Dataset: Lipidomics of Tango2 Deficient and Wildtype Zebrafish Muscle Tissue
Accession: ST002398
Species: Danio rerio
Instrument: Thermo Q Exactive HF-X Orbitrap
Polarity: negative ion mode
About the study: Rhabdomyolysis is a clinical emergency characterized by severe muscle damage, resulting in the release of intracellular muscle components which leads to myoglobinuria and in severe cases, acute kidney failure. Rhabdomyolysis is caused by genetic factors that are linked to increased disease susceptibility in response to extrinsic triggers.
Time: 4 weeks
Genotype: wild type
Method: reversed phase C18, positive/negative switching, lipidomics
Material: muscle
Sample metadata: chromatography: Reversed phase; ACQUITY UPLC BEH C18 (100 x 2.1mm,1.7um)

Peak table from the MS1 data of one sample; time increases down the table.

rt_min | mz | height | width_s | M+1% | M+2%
11.02 | 446.305 | 6.0e5 | 8 | - | -
11.02 | 1221.788 | 4.9e5 | 6 | - | -
11.02 | 888.066 | 4.0e5 | 18 | - | -
11.02 | 719.658 | 4.0e5 | 8 | - | -
11.02 | 344.996 | 3.1e5 | 18 | - | -
11.04 | 707.659 | 8.6e5 | 8 | - | -
11.04 | 929.477 | 7.6e5 | 8 | - | -
11.04 | 838.600 | 5.9e5 | 6 | - | -
11.04 | 481.010 | 3.6e5 | 83 | - | -
11.04 | 395.012 | 2.3e5 | 9 | - | -
11.06 | 728.562 | 1.5e6 | 8 | 42 | -
11.06 | 717.593 | 1.1e6 | 7 | - | -
11.06 | 777.613 | 1.0e6 | 5 | - | -
11.06 | 1584.128 | 5.4e5 | 14 | - | -
11.06 | 1121.774 | 4.9e5 | 10 | - | -
11.06 | 1006.531 | 3.9e5 | 8 | - | -
11.08 | 1089.744 | 1.5e6 | 7 | 59 | -
11.08 | 886.582 | 1.2e6 | 7 | - | -
11.08 | 803.577 | 5.7e5 | 8 | - | -
11.08 | 738.548 | 5.2e5 | 20 | - | -
11.08 | 606.593 | 5.2e5 | 9 | - | -
11.08 | 731.695 | 2.8e5 | 11 | - | -
11.11 | 1552.145 | 1.1e6 | 9 | - | -
11.11 | 1505.140 | 5.6e5 | 8 | - | -
11.11 | 813.653 | 5.1e5 | 5 | - | -
11.11 | 856.518 | 4.5e5 | 18 | - | -
11.11 | 1530.142 | 4.3e5 | 15 | - | -
11.11 | 964.500 | 3.8e5 | 8 | - | -
11.11 | 736.587 | 2.9e5 | 16 | - | -
11.11 | 823.075 | 2.6e5 | 11 | - | -
11.13 | 1570.127 | 1.1e6 | 11 | 106 | 91
11.13 | 872.622 | 9.5e5 | 7 | - | -
11.13 | 873.674 | 8.1e5 | 5 | - | -
11.13 | 850.564 | 5.3e5 | 48 | - | -
11.13 | 814.649 | 4.4e5 | 5 | - | -
11.13 | 747.690 | 4.3e5 | 21 | - | -
11.13 | 692.666 | 3.6e5 | 13 | - | -
11.13 | 474.287 | 3.1e5 | 17 | - | -
11.13 | 432.124 | 2.7e5 | 15 | - | -
11.13 | 374.246 | 2.2e5 | 9 | - | -
11.13 | 523.511 | 1.9e5 | 12 | - | -
11.15 | 1568.165 | 1.0e6 | 10 | - | -
11.15 | 866.631 | 9.7e5 | 7 | - | -
11.15 | 329.249 | 8.3e5 | 7 | - | -
11.15 | 1608.111 | 6.9e5 | 7 | 93 | 77
11.15 | 877.534 | 6.8e5 | 7 | - | -
11.15 | 1512.139 | 4.8e5 | 9 | 132 | -
11.15 | 871.628 | 3.6e5 | 8 | - | -
11.15 | 784.518 | 3.5e5 | 15 | - | -
11.15 | 283.000 | 2.4e5 | 15 | - | -
11.17 | 703.664 | 1.4e6 | 9 | 44 | -
11.17 | 844.568 | 1.4e6 | 5 | - | -
11.17 | 979.493 | 1.4e6 | 9 | 91 | 42
11.17 | 850.518 | 9.7e5 | 5 | 35 | 44
11.17 | 1563.126 | 8.4e5 | 8 | - | -
11.17 | 705.679 | 6.8e5 | 9 | - | -
11.17 | 1564.150 | 6.0e5 | 8 | - | -
11.17 | 892.483 | 5.7e5 | 8 | - | -
11.17 | 893.488 | 5.6e5 | 5 | - | -
11.17 | 749.513 | 3.3e5 | 65 | - | -
11.17 | 1525.115 | 3.0e5 | 7 | - | -
11.17 | 816.575 | 3.0e5 | 13 | - | -
11.17 | 245.080 | 2.7e5 | 18 | - | -
11.17 | 787.720 | 2.5e5 | 8 | - | -
11.19 | 721.673 | 4.8e5 | 9 | - | -
11.19 | 1580.158 | 4.4e5 | 7 | - | -
11.19 | 821.569 | 3.3e5 | 8 | - | -
11.19 | 481.427 | 3.3e5 | 15 | - | -
11.19 | 852.576 | 3.1e5 | 12 | - | -
11.19 | 242.987 | 1.8e5 | 13 | - | -
11.22 | 840.662 | 9.8e5 | 7 | 70 | -
11.22 | 1547.127 | 4.9e5 | 5 | - | -
11.22 | 1129.780 | 4.5e5 | 8 | - | -
11.22 | 826.604 | 3.3e5 | 13 | - | -
11.22 | 1267.827 | 3.3e5 | 7 | - | -
11.22 | 216.989 | 2.8e5 | 16 | - | -
11.22 | 824.545 | 2.8e5 | 7 | - | -
11.22 | 789.737 | 2.2e5 | 11 | - | -
11.22 | 329.003 | 2.1e5 | 9 | - | -
11.22 | 332.997 | 1.7e5 | 9 | - | -
11.24 | 1265.813 | 8.0e5 | 7 | - | -
11.24 | 937.484 | 6.5e5 | 12 | 77 | -
11.24 | 848.549 | 4.8e5 | 21 | 68 | -
11.24 | 735.691 | 4.5e5 | 7 | - | -
11.24 | 861.604 | 2.6e5 | 8 | - | -
11.24 | 290.987 | 2.4e5 | 16 | - | -
11.26 | 808.513 | 8.7e5 | 11 | - | -
11.26 | 465.469 | 4.5e5 | 8 | - | -
11.26 | 204.940 | 2.9e5 | 5 | - | -
11.26 | 339.200 | 2.8e5 | 13 | - | -
11.26 | 332.113 | 2.2e5 | 8 | - | -
11.26 | 733.709 | 2.1e5 | 9 | - | -
11.26 | 361.010 | 1.7e5 | 9 | - | -
11.28 | 674.516 | 1.1e6 | 7 | 49 | -
11.28 | 1103.763 | 1.1e6 | 15 | 67 | -
11.28 | 451.453 | 6.7e5 | 17 | - | -
11.28 | 798.530 | 6.3e5 | 8 | 56 | -
11.28 | 1119.761 | 3.1e5 | 5 | - | -
11.28 | 257.819 | 3.1e5 | 8 | - | -
11.28 | 619.605 | 2.9e5 | 8 | - | -
11.28 | 387.025 | 2.9e5 | 16 | - | -
11.28 | 221.842 | 2.9e5 | 5 | - | -
11.28 | 788.500 | 2.6e5 | 5 | - | -
11.30 | 900.638 | 1.6e6 | 7 | 62 | -
11.30 | 894.625 | 1.2e6 | 8 | 56 | 27
11.30 | 596.564 | 8.8e5 | 7 | 38 | -
11.30 | 835.661 | 5.5e5 | 13 | - | -
11.30 | 642.570 | 5.4e5 | 5 | - | -
11.30 | 219.845 | 4.1e5 | 11 | - | -
11.30 | 910.640 | 3.7e5 | 16 | - | -
11.30 | 553.842 | 2.3e5 | 16 | - | -
11.33 | 681.534 | 5.8e5 | 25 | 53 | -
11.33 | 719.586 | 4.3e5 | 44 | - | -
11.33 | 752.344 | 4.2e5 | 8 | - | -
11.33 | 887.688 | 3.8e5 | 7 | - | -
11.35 | 753.569 | 9.7e5 | 7 | - | -
11.35 | 1135.790 | 5.3e5 | 12 | - | -
11.35 | 717.681 | 4.1e5 | 15 | - | -
11.35 | 713.535 | 3.8e5 | 7 | - | -
11.35 | 754.342 | 3.7e5 | 5 | - | -
11.37 | 827.632 | 9.1e5 | 8 | - | -
11.37 | 767.611 | 7.9e5 | 5 | - | -
11.37 | 703.549 | 7.8e5 | 7 | - | -
11.37 | 870.627 | 6.7e5 | 23 | - | -
11.37 | 1586.181 | 5.5e5 | 11 | - | -
11.37 | 744.594 | 4.8e5 | 5 | - | -
11.37 | 1554.159 | 4.6e5 | 7 | - | -
11.37 | 766.575 | 3.8e5 | 15 | - | -
11.37 | 813.074 | 3.7e5 | 25 | - | -
11.37 | 864.517 | 3.7e5 | 20 | - | -
11.39 | 866.631 | 1.3e6 | 8 | - | -
11.39 | 1646.236 | 1.2e6 | 7 | 112 | -
11.39 | 804.618 | 9.5e5 | 7 | 58 | -
11.39 | 1688.210 | 8.5e5 | 7 | 75 | -
11.39 | 1606.190 | 7.8e5 | 5 | 115 | -
11.39 | 874.585 | 7.4e5 | 9 | - | -
11.39 | 1567.187 | 7.2e5 | 8 | 138 | 73
11.39 | 1583.186 | 6.6e5 | 7 | 150 | -
11.39 | 848.598 | 5.4e5 | 13 | - | -
11.39 | 1556.161 | 4.7e5 | 12 | - | -
11.39 | 1541.172 | 4.3e5 | 8 | - | -
11.39 | 1580.178 | 4.0e5 | 9 | - | -
11.39 | 1578.172 | 3.5e5 | 8 | - | -
11.39 | 1592.190 | 3.3e5 | 17 | - | -
11.39 | 411.007 | 3.0e5 | 17 | - | -
11.39 | 737.585 | 2.8e5 | 15 | - | -
11.41 | 281.249 | 1.4e6 | 8 | - | -
11.41 | 1019.544 | 1.2e6 | 9 | 68 | -
11.41 | 1610.193 | 1.1e6 | 8 | 104 | 90
11.41 | 946.588 | 9.0e5 | 8 | 83 | -
11.41 | 283.264 | 8.1e5 | 8 | - | -
11.41 | 1514.159 | 7.6e5 | 5 | 81 | 43
11.41 | 508.341 | 5.9e5 | 5 | - | -
11.41 | 735.585 | 5.6e5 | 67 | - | -
11.41 | 1488.143 | 5.3e5 | 8 | - | -
11.41 | 1075.078 | 5.2e5 | 17 | - | -
11.41 | 916.570 | 4.6e5 | 7 | - | -
11.41 | 1649.247 | 4.5e5 | 11 | - | -
11.41 | 884.574 | 3.9e5 | 7 | - | -
11.41 | 861.054 | 3.1e5 | 12 | - | -
11.44 | 647.637 | 1.4e6 | 8 | 44 | 21
11.44 | 854.676 | 1.1e6 | 7 | - | -
11.44 | 775.637 | 8.8e5 | 7 | - | -
11.44 | 1637.210 | 8.0e5 | 8 | 86 | -
11.44 | 1617.252 | 7.0e5 | 8 | 62 | -
11.44 | 821.592 | 6.0e5 | 11 | - | -
11.44 | 875.618 | 5.2e5 | 9 | - | -
11.44 | 1672.243 | 4.8e5 | 5 | 100 | -
11.44 | 434.027 | 2.9e5 | 35 | - | -
11.44 | 1666.964 | 2.7e5 | 8 | - | -
11.46 | 976.682 | 1.2e6 | 5 | 47 | -
11.46 | 800.614 | 1.1e6 | 12 | 37 | -
11.46 | 824.622 | 1.1e6 | 9 | 56 | -
11.46 | 790.578 | 9.8e5 | 15 | 59 | -
11.46 | 1564.174 | 6.9e5 | 9 | 98 | 81
11.46 | 373.010 | 3.0e5 | 24 | - | -
11.46 | 296.997 | 2.0e5 | 16 | - | -
11.48 | 818.597 | 1.2e6 | 9 | - | -
11.48 | 349.276 | 7.0e5 | 7 | - | -
11.48 | 761.706 | 6.9e5 | 15 | 40 | -
11.48 | 1624.245 | 6.5e5 | 8 | - | -
11.48 | 828.662 | 6.4e5 | 15 | - | -
11.48 | 465.468 | 4.3e5 | 17 | - | -
11.48 | 842.633 | 4.3e5 | 13 | - | -
11.48 | 487.021 | 2.8e5 | 11 | - | -
11.50 | 677.647 | 1.3e6 | 7 | 43 | -
11.50 | 688.530 | 1.2e6 | 8 | 45 | -
11.50 | 779.571 | 1.0e6 | 8 | - | -
11.50 | 771.626 | 9.7e5 | 9 | - | -
11.50 | 828.577 | 8.3e5 | 7 | - | -
11.50 | 999.518 | 6.7e5 | 5 | - | -
11.50 | 845.634 | 5.8e5 | 5 | - | -
11.50 | 870.545 | 5.8e5 | 5 | - | -
11.50 | 218.892 | 4.7e5 | 17 | - | -
11.50 | 715.613 | 3.0e5 | 23 | - | -
11.50 | 249.978 | 2.8e5 | 65 | - | -
11.53 | 689.403 | 1.2e6 | 5 | - | -
11.53 | 691.400 | 9.5e5 | 5 | 34 | -
11.53 | 822.653 | 6.7e5 | 7 | - | -
11.53 | 911.660 | 5.9e5 | 20 | - | -
11.53 | 627.534 | 5.4e5 | 5 | - | -
11.53 | 664.636 | 2.8e5 | 13 | - | -
11.53 | 822.533 | 2.6e5 | 11 | - | -
11.55 | 848.652 | 1.0e6 | 12 | 67 | -
11.55 | 902.641 | 5.1e5 | 5 | - | -
11.55 | 851.564 | 4.5e5 | 15 | - | -
11.55 | 301.675 | 4.5e5 | 13 | - | -
11.55 | 841.619 | 3.8e5 | 7 | - | -
11.55 | 846.082 | 3.5e5 | 41 | - | -
11.55 | 705.679 | 2.8e5 | 15 | - | -
11.55 | 381.015 | 2.8e5 | 27 | - | -
11.55 | 819.748 | 2.7e5 | 15 | - | -
11.57 | 1079.710 | 1.4e6 | 7 | 66 | -
11.57 | 733.709 | 1.1e6 | 8 | 49 | -
11.57 | 1114.734 | 6.0e5 | 5 | 88 | -
11.57 | 681.534 | 3.6e5 | 16 | - | -
11.57 | 511.038 | 2.1e5 | 12 | - | -
11.57 | 242.987 | 2.1e5 | 31 | - | -
11.59 | 747.386 | 1.5e6 | 7 | 54 | 98
11.59 | 786.532 | 1.2e6 | 48 | 47 | -
11.59 | 881.679 | 7.4e5 | 5 | - | -
11.59 | 751.384 | 6.3e5 | 5 | - | -
11.59 | 889.484 | 5.0e5 | 5 | - | -
11.59 | 1532.166 | 3.7e5 | 11 | - | -
11.59 | 373.010 | 3.0e5 | 79 | - | -
11.59 | 501.016 | 2.8e5 | 46 | - | -
11.59 | 480.311 | 2.8e5 | 9 | - | -
11.59 | 395.011 | 2.5e5 | 39 | - | -
11.59 | 361.010 | 2.0e5 | 34 | - | -
11.61 | 931.492 | 1.4e6 | 7 | 68 | 26
11.61 | 802.518 | 1.2e6 | 8 | 61 | 48
11.61 | 829.535 | 1.0e6 | 8 | 44 | -
11.61 | 695.548 | 9.8e5 | 13 | 40 | -
11.61 | 1512.101 | 8.3e5 | 5 | 99 | -
11.61 | 844.481 | 8.2e5 | 5 | - | -
11.61 | 780.638 | 7.9e5 | 7 | - | -
11.61 | 826.644 | 5.9e5 | 5 | - | -
11.61 | 828.525 | 4.8e5 | 8 | - | -
11.61 | 821.657 | 4.5e5 | 5 | - | -
11.61 | 332.997 | 2.7e5 | 37 | - | -
11.61 | 440.998 | 2.4e5 | 20 | - | -
11.61 | 228.990 | 2.4e5 | 14 | - | -
11.61 | 912.663 | 1.8e5 | 12 | - | -
11.64 | 1165.799 | 1.3e6 | 7 | 68 | -
11.64 | 1249.819 | 1.2e6 | 7 | 81 | 28
11.64 | 910.658 | 1.1e6 | 15 | - | -
11.64 | 908.640 | 1.0e6 | 10 | 55 | -
11.64 | 786.649 | 9.0e5 | 7 | 38 | -
11.64 | 1143.792 | 8.2e5 | 5 | - | -
11.64 | 858.534 | 4.1e5 | 14 | - | -
11.64 | 850.638 | 3.1e5 | 12 | - | -
11.64 | 266.987 | 2.7e5 | 34 | - | -
11.64 | 367.035 | 2.4e5 | 22 | - | -
11.64 | 796.087 | 2.3e5 | 16 | - | -
11.64 | 390.871 | 2.1e5 | 7 | - | -
11.66 | 806.655 | 1.4e6 | 7 | - | -
11.66 | 688.590 | 1.2e6 | 5 | 37 | -
11.66 | 842.634 | 9.1e5 | 5 | - | -
11.66 | 828.375 | 8.7e5 | 5 | - | -
11.66 | 642.586 | 8.2e5 | 7 | - | -
11.66 | 740.563 | 5.4e5 | 18 | 63 | -
11.66 | 753.544 | 4.8e5 | 31 | - | -
11.66 | 800.628 | 4.8e5 | 5 | - | -
11.66 | 760.518 | 3.0e5 | 39 | - | -
11.66 | 397.227 | 2.6e5 | 29 | - | -
11.66 | 775.721 | 2.3e5 | 8 | - | -
11.66 | 436.029 | 2.2e5 | 27 | - | -
11.66 | 501.037 | 2.0e5 | 8 | - | -
11.68 | 838.558 | 7.5e5 | 49 | 45 | -
11.68 | 863.613 | 5.3e5 | 42 | - | -
11.68 | 766.578 | 4.7e5 | 16 | - | -
11.68 | 610.207 | 1.9e5 | 14 | - | -
11.68 | 360.991 | 1.9e5 | 11 | - | -
11.71 | 624.560 | 1.6e6 | 7 | 41 | 28
11.71 | 863.544 | 1.0e6 | 12 | - | -
11.71 | 869.678 | 1.0e6 | 8 | 57 | -
11.71 | 943.651 | 9.8e5 | 5 | - | -
11.71 | 809.657 | 9.4e5 | 8 | 66 | -
11.71 | 492.110 | 4.0e5 | 31 | - | -
11.71 | 831.661 | 3.9e5 | 7 | - | -
11.71 | 691.663 | 3.8e5 | 11 | - | -
11.71 | 723.542 | 2.0e5 | 5 | - | -
11.73 | 781.626 | 1.5e6 | 7 | 57 | -
11.73 | 599.530 | 1.2e6 | 8 | 41 | 35
11.73 | 563.555 | 1.2e6 | 8 | - | -
11.73 | 578.553 | 1.2e6 | 7 | 34 | -
11.73 | 822.619 | 9.4e5 | 11 | - | -
11.73 | 749.705 | 9.1e5 | 10 | 45 | -
11.73 | 731.695 | 8.5e5 | 20 | 57 | -
11.73 | 1309.842 | 6.8e5 | 8 | 71 | -
11.73 | 716.557 | 4.9e5 | 23 | - | -
11.73 | 636.597 | 4.8e5 | 7 | - | -
11.73 | 896.642 | 4.3e5 | 7 | - | -
11.73 | 836.597 | 4.2e5 | 11 | 79 | -
11.73 | 614.530 | 4.2e5 | 8 | - | -
11.73 | 565.559 | 2.6e5 | 20 | - | -
11.73 | 235.926 | 2.5e5 | 49 | - | -
11.73 | 1566.971 | 2.4e5 | 26 | - | -
11.73 | 715.700 | 2.3e5 | 8 | - | -
11.73 | 240.990 | 2.1e5 | 20 | - | -
11.73 | 298.994 | 1.4e5 | 8 | - | -
11.75 | 737.597 | 1.5e6 | 19 | 44 | -
11.75 | 865.578 | 1.1e6 | 14 | 65 | -
11.75 | 932.654 | 8.7e5 | 7 | 93 | -
11.75 | 857.679 | 6.8e5 | 7 | - | -
11.75 | 869.572 | 6.3e5 | 10 | 76 | -
11.75 | 974.670 | 5.5e5 | 5 | - | -
11.75 | 723.581 | 5.3e5 | 19 | 67 | -
11.75 | 976.642 | 4.9e5 | 12 | - | -
11.75 | 872.583 | 3.6e5 | 7 | - | -
11.75 | 822.668 | 3.4e5 | 12 | - | -
11.75 | 823.609 | 3.3e5 | 14 | - | -
11.75 | 245.080 | 3.1e5 | 96 | - | -
11.75 | 283.001 | 2.4e5 | 30 | - | -
11.75 | 867.083 | 2.2e5 | 10 | - | -
11.75 | 201.941 | 2.2e5 | 26 | - | -
11.75 | 332.114 | 2.0e5 | 29 | - | -
11.75 | 423.007 | 2.0e5 | 22 | - | -
11.77 | 960.674 | 1.4e6 | 7 | 62 | -
11.77 | 732.557 | 1.1e6 | 8 | 54 | -
11.77 | 805.648 | 8.5e5 | 7 | - | -
11.77 | 1038.719 | 6.4e5 | 16 | - | -
11.77 | 797.657 | 6.2e5 | 5 | - | -
11.77 | 900.654 | 5.4e5 | 5 | - | -
11.77 | 905.550 | 5.0e5 | 12 | 70 | -
11.77 | 930.696 | 4.8e5 | 11 | - | -
11.77 | 710.567 | 2.7e5 | 19 | - | -
11.77 | 308.997 | 2.4e5 | 15 | - | -
11.77 | 800.547 | 2.3e5 | 18 | - | -
11.77 | 344.997 | 2.0e5 | 25 | - | -
11.77 | 537.795 | 1.9e5 | 20 | - | -
11.77 | 367.001 | 1.7e5 | 12 | - | -
11.80 | 888.680 | 6.7e5 | 10 | - | -
11.80 | 662.611 | 5.3e5 | 10 | - | -
11.80 | 829.608 | 4.2e5 | 6 | - | -
11.80 | 656.586 | 3.9e5 | 10 | - | -
11.80 | 646.557 | 3.0e5 | 8 | - | -
11.80 | 937.672 | 2.3e5 | 11 | - | -
11.80 | 861.056 | 2.1e5 | 16 | - | -
11.80 | 822.535 | 2.1e5 | 8 | - | -
11.80 | 432.019 | 1.7e5 | 7 | - | -
11.82 | 878.653 | 1.5e6 | 7 | - | -
11.82 | 820.592 | 1.5e6 | 5 | - | -
11.82 | 934.657 | 1.4e6 | 8 | 62 | -
11.82 | 790.579 | 8.5e5 | 7 | 45 | -
11.82 | 847.675 | 3.8e5 | 18 | - | -
11.82 | 905.673 | 3.6e5 | 11 | - | -
11.82 | 789.737 | 3.5e5 | 37 | 62 | -
11.82 | 207.837 | 2.0e5 | 15 | - | -
11.82 | 435.008 | 1.6e5 | 14 | - | -
11.82 | 297.244 | 1.6e5 | 23 | - | -
11.82 | 244.985 | 1.5e5 | 11 | - | -
11.84 | 745.711 | 1.2e6 | 8 | 68 | -
11.84 | 807.622 | 1.0e6 | 5 | - | -
11.84 | 822.607 | 1.0e6 | 8 | - | -
11.84 | 785.636 | 9.5e5 | 14 | - | -
11.84 | 864.576 | 9.0e5 | 5 | - | -
11.84 | 812.620 | 8.8e5 | 7 | 36 | -
11.84 | 803.596 | 7.7e5 | 5 | - | -
11.84 | 747.726 | 7.2e5 | 15 | 40 | -
11.84 | 837.642 | 4.7e5 | 16 | - | -
11.84 | 854.550 | 4.5e5 | 5 | - | -
11.84 | 732.594 | 4.3e5 | 5 | - | -
11.84 | 409.011 | 2.0e5 | 10 | - | -
11.84 | 908.549 | 2.0e5 | 10 | - | -
11.84 | 669.051 | 2.0e5 | 18 | - | -
11.84 | 341.109 | 1.8e5 | 15 | - | -
11.86 | 1131.792 | 7.8e5 | 12 | 72 | -
11.86 | 1289.849 | 4.1e5 | 5 | - | -
11.86 | 281.003 | 2.8e5 | 24 | - | -
11.86 | 699.500 | 2.4e5 | 8 | - | -
11.86 | 819.745 | 2.3e5 | 12 | - | -
11.86 | 847.780 | 2.3e5 | 10 | - | -
11.86 | 321.814 | 2.1e5 | 22 | - | -
11.86 | 303.007 | 1.9e5 | 18 | - | -
11.86 | 747.620 | 1.7e5 | 11 | - | -
11.89 | 804.376 | 9.5e5 | 7 | - | -
11.89 | 826.682 | 9.0e5 | 7 | 57 | -
11.89 | 763.722 | 6.4e5 | 14 | 53 | -
11.89 | 777.738 | 5.9e5 | 8 | 61 | -
11.89 | 872.685 | 4.5e5 | 8 | 48 | -
11.89 | 401.022 | 1.6e5 | 5 | - | -
11.89 | 380.998 | 1.5e5 | 10 | - | -
11.91 | 1263.834 | 1.2e6 | 7 | 75 | 29
11.91 | 808.589 | 1.0e6 | 8 | 56 | -
11.91 | 806.371 | 1.0e6 | 5 | 44 | -
11.91 | 491.050 | 2.2e5 | 20 | - | -
11.91 | 551.542 | 1.7e5 | 23 | - | -
11.93 | 754.360 | 1.4e6 | 8 | 49 | 88
11.93 | 640.590 | 7.1e5 | 7 | - | -
11.93 | 728.343 | 6.5e5 | 8 | 28 | 89
11.93 | 784.373 | 2.6e5 | 7 | - | -
11.93 | 826.561 | 2.3e5 | 22 | - | -
11.93 | 775.757 | 2.2e5 | 5 | - | -
11.93 | 487.021 | 2.0e5 | 9 | - | -
11.95 | 836.641 | 8.3e5 | 12 | - | -
11.95 | 846.671 | 8.3e5 | 14 | - | -
11.95 | 780.377 | 7.7e5 | 14 | 39 | 90
11.95 | 922.657 | 7.5e5 | 7 | - | -
11.95 | 1039.724 | 5.1e5 | 7 | - | -
